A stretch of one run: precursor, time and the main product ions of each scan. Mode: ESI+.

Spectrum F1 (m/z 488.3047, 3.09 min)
98.0212 21
169.1325 26
205.0631 23
208.9977 27
265.1380 21
272.9824 25
370.8170 21
413.2663 100
438.1593 23
470.2883 42

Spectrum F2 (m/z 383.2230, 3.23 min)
161.0578 6
203.1033 100
207.0991 7
225.1609 7
235.0963 7
271.0299 6
312.9978 8
343.0440 6
360.8219 6
383.2194 11

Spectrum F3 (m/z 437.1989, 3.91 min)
171.0169 6
221.1500 8
234.1266 6
237.0438 6
239.1619 10
303.1233 9
331.9075 6
371.2043 6
377.6974 6
437.1932 100

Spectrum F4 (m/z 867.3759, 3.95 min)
118.0250 9
138.9074 8
157.9734 8
195.9388 9
362.1725 8
364.8590 7
453.1660 100
454.1707 35
455.1619 16
583.2228 8

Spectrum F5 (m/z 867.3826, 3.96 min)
139.0506 6
239.1692 11
395.9250 6
437.1882 6
438.2075 11
453.1672 100
454.1662 26
455.1715 13
456.1842 7
716.9155 7

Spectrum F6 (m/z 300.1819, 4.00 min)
71.0933 8
145.0206 12
152.1425 7
157.0794 7
167.0686 6
182.0968 7
239.1618 100
240.1681 18
246.0167 7
282.2877 9

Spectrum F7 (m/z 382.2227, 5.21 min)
173.8290 71
255.2129 100
277.7093 95
318.3900 78
319.0544 75
329.8408 78
338.7557 71
359.2208 78
361.1849 73
363.1961 71

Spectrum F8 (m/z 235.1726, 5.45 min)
53.0524 6
136.0747 8
163.0693 5
167.1073 6
170.1881 6
179.0809 6
179.1099 25
191.1136 6
219.1396 5
235.1707 100

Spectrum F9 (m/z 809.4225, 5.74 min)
309.1263 13
321.1263 25
323.1263 10
355.1169 60
356.1164 12
357.1141 18
436.1720 100
437.1732 28
438.1705 70
439.1742 18

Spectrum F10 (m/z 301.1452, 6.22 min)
90.9156 5
103.8677 4
165.9616 5
182.0933 5
212.1487 4
222.0123 4
245.0764 11
258.2761 6
261.0483 5
301.1419 100

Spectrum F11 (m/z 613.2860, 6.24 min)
280.9984 2
301.1397 22
302.1082 3
302.1436 6
320.2535 2
335.1249 100
336.1280 24
337.1317 3
343.1524 4

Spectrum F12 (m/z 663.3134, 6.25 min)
343.1487 100
344.1508 17
345.1450 10
346.1521 3
351.0999 9
352.1028 3
353.0940 2

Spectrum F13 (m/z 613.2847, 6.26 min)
238.2439 2
254.0222 2
257.2776 2
301.1415 30
302.1441 5
335.1259 100
336.0034 3
336.1264 21
337.1317 3
343.1479 3

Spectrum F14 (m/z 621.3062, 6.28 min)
156.1384 3
244.0799 2
343.1501 100
344.1515 22
345.1467 16
346.1495 2

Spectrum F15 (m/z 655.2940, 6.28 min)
102.1367 2
156.1393 5
171.9792 2
187.0092 4
243.0703 2
327.0353 2
335.1262 3
343.1494 100
344.1512 24
345.1454 16

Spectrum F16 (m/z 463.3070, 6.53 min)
87.0279 10
102.0680 9
147.1225 10
171.0612 9
243.1249 10
295.1197 8
377.2001 13
392.2070 8
461.2434 10
463.3012 100

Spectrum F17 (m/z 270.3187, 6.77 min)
109.1002 7
127.1508 6
135.0852 6
158.9609 11
165.9798 6
170.0869 6
188.0063 6
238.9788 6
249.0416 7
270.3167 100

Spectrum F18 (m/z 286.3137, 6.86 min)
119.0959 6
133.9796 6
135.1177 9
219.0191 6
244.1322 5
269.1824 6
277.8652 6
284.1639 6
284.2939 11
286.3120 100

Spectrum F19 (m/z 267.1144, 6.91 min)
98.0627 75
140.1117 76
161.9633 100
195.1737 55
201.0732 65
226.9653 63
230.1607 61
234.0904 71
242.7344 64
243.0290 73

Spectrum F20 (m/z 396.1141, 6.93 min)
116.0527 47
130.0101 11
156.1377 11
162.0453 10
172.1200 24
173.1110 12
218.1021 100
219.1088 22
317.2231 11
396.1138 49

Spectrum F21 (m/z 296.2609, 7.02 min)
119.9618 9
144.0897 8
177.1299 8
195.1794 10
197.2004 10
223.1706 8
224.1677 11
254.1656 9
265.0738 9
296.2581 100

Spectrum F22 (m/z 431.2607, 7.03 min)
158.9683 31
195.1098 42
200.0501 32
226.9479 55
284.1468 36
325.1625 53
339.1847 79
371.1744 35
391.1099 100
429.3235 38

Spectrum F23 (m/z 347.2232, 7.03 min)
131.0834 7
145.1020 7
176.8546 8
182.9890 8
188.0854 10
255.0796 7
307.2743 8
331.1870 8
345.2159 8
347.2197 100

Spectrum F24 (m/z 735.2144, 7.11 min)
116.0552 12
156.1370 18
172.1162 13
339.0861 12
360.1374 13
391.1183 10
398.0676 14
399.0628 100
400.0723 23
401.0605 60

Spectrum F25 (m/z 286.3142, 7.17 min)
61.9954 6
145.0970 7
179.1964 7
236.0399 7
246.9631 9
268.2929 8
269.3090 7
284.2771 7
284.3267 32
286.3103 100

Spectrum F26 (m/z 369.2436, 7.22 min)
139.0340 9
141.0502 7
162.8889 7
227.1451 6
293.2183 7
334.7819 7
346.0888 12
349.1008 7
367.2274 6
369.2404 100

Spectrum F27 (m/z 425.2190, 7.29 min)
131.0863 9
166.0205 8
288.9200 8
307.1881 8
365.1960 20
367.2274 8
383.0799 8
389.2751 8
422.2341 8
425.2132 100

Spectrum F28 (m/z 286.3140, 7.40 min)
122.1052 6
123.9130 4
131.0855 11
143.0903 4
159.1124 4
173.1357 6
208.1127 4
284.3019 4
284.3350 14
286.3117 100

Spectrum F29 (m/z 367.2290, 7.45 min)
132.9395 5
145.0773 5
203.1604 6
274.9219 6
284.8705 6
286.3234 5
326.1989 5
327.2220 8
329.1747 15
367.2263 100

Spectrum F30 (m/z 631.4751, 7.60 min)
200.9883 6
325.2095 10
327.2280 100
328.2334 32
329.1756 24
330.1737 7
331.2201 6
344.1669 7
345.2363 7
631.4737 21

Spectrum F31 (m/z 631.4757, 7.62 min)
325.2137 5
327.2301 100
328.2346 21
329.1682 18
330.1759 7
331.2218 9
345.2440 8
377.0699 5
629.4413 8
631.4669 11

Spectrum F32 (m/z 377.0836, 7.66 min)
131.1127 6
145.1090 7
180.1300 8
247.1727 7
282.1770 6
357.2353 10
374.2505 15
375.2131 6
375.2460 11
377.0780 100

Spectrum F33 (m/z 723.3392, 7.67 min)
156.1362 7
309.2166 7
367.2235 16
368.2311 5
369.2374 5
370.2323 7
377.0797 100
378.0806 16
379.0738 14
379.2285 7

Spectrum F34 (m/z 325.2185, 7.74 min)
103.0658 5
105.0707 5
117.0692 6
135.1081 5
197.1387 4
282.0369 5
286.3077 5
309.9346 4
323.2167 6
325.2144 100

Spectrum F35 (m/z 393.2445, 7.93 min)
120.0837 11
149.0261 12
161.0504 10
195.1403 11
206.0050 11
252.1003 10
301.1750 12
313.1786 19
319.7515 12
393.2428 100

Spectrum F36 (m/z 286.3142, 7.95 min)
117.0712 86
121.1042 76
157.0840 70
190.1760 83
197.1328 70
258.2451 71
268.2939 83
284.2299 76
284.2668 77
284.3250 100

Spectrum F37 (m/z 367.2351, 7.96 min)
265.1995 12
310.2215 11
327.2289 100
328.2354 46
342.0562 11
345.2401 20
346.2459 15
347.2362 11
365.1329 12
365.1964 23

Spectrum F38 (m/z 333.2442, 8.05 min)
131.0898 9
133.1073 9
134.1057 10
143.0877 10
169.1040 10
172.0855 10
187.1144 10
291.2143 10
331.3600 9
333.2411 100

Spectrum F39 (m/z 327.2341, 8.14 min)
72.8815 3
107.0827 4
114.0145 3
139.8922 4
162.1356 3
185.1410 3
219.0276 4
219.1395 3
265.0949 3
327.2307 100

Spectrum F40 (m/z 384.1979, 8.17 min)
164.0695 5
192.9553 5
255.7374 5
272.0721 8
323.8173 5
327.2309 20
328.2389 10
345.2378 10
354.2545 5
384.1929 100

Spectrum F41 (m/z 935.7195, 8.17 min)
268.7505 4
327.2280 100
328.2309 15
329.2305 5
345.2389 6
346.2408 7
349.2454 4
631.4707 64
632.4708 24
633.4760 7

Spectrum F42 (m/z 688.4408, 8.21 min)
114.9579 6
272.0708 8
327.2285 14
328.2343 6
345.2409 7
382.7822 5
384.1959 100
385.1973 37
386.2040 5
685.9517 5

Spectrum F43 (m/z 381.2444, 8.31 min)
159.1159 60
173.1427 36
200.1398 32
251.0870 35
284.9825 35
300.2329 100
301.2301 72
310.6779 32
379.2388 57
381.2393 46

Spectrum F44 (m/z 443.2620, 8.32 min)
171.9945 9
295.0004 10
404.1109 37
404.2899 100
405.1103 13
405.2956 14
406.1285 12
422.3019 47
423.3020 23
443.2561 10

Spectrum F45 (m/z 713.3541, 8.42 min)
208.9694 12
226.9762 40
236.9737 9
238.9668 11
343.1529 9
348.1964 12
388.1356 100
389.1396 27
390.1333 52
391.1415 15

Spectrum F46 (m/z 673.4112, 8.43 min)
172.1197 9
263.1178 8
348.1457 8
348.1953 100
348.2497 8
349.1996 24
350.1991 18
383.2137 13
384.1966 7
403.2368 8

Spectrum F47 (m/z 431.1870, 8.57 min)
156.1409 6
158.9609 8
169.0737 7
195.1400 6
226.9506 13
302.0283 7
320.7483 7
389.6805 7
429.2632 6
431.1834 100

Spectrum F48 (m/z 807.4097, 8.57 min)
210.0898 3
226.9487 4
244.0783 5
367.2386 4
399.2090 19
400.2172 7
431.1818 100
432.1849 21
433.1798 23
434.1726 5

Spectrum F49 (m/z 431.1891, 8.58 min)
108.0802 2
150.0911 3
172.1193 2
179.1350 2
210.0937 5
243.0712 5
245.0707 2
286.1257 2
367.2352 2
431.1828 100

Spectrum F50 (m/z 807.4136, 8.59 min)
243.0711 12
367.2429 4
368.2405 3
399.2108 13
400.2097 4
401.2103 3
431.1827 100
432.1867 22
433.1794 12
434.1797 8

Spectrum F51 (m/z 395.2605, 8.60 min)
137.0792 29
145.1018 33
150.1288 26
152.0712 26
158.9656 31
164.8583 29
210.0939 26
229.1140 27
263.1780 27
395.2568 100

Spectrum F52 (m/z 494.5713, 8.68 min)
124.1078 3
183.0208 4
184.1236 3
217.1166 4
226.9540 5
227.9583 4
235.1354 3
242.2842 10
399.2177 3
494.5658 100

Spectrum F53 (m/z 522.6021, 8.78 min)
270.3157 14
299.1609 8
485.0074 9
502.7335 9
507.3223 9
519.3117 9
519.5385 8
519.8107 8
520.5746 8
522.5962 100

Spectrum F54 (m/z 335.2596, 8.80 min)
111.9415 10
177.1142 8
179.0343 8
224.1202 8
296.2122 9
303.1508 9
313.1845 8
313.2110 14
332.2275 10
335.2557 100

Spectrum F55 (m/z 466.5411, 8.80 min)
182.9999 18
233.1557 100
234.1586 34
235.1623 16
242.2872 22
244.1133 18
280.8621 16
399.2154 17
425.1577 15
464.2457 15

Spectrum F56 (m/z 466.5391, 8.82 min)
165.0863 6
172.9829 5
231.1253 8
233.1550 8
321.1844 5
375.0075 5
389.2420 5
399.2146 11
427.2006 5
466.5353 100

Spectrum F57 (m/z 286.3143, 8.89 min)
97.0777 6
121.1021 8
123.1166 6
147.1129 6
229.1953 6
233.0894 6
238.0040 6
284.2935 76
284.3263 9
286.3104 100

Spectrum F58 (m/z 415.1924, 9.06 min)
116.0537 10
159.8704 6
172.1145 11
173.1179 6
302.2087 8
313.2123 6
318.2481 6
368.4225 6
413.2860 9
415.1879 100

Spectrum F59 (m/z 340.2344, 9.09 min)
121.0060 4
126.0365 11
127.0364 4
133.0286 8
203.0536 5
232.2095 4
280.2013 9
311.7069 5
321.9157 4
340.2315 100

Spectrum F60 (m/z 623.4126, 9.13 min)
162.0871 6
192.1130 6
229.1137 7
276.0490 6
322.1791 8
468.3225 6
517.3300 7
531.3143 8
531.3497 7
623.4045 100

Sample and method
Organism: Cyanobacteria
Mass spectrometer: maXis
Method: maXis instrument
Dataset: Cyanobacterial collection Plate31
Tags: cyanobacteria
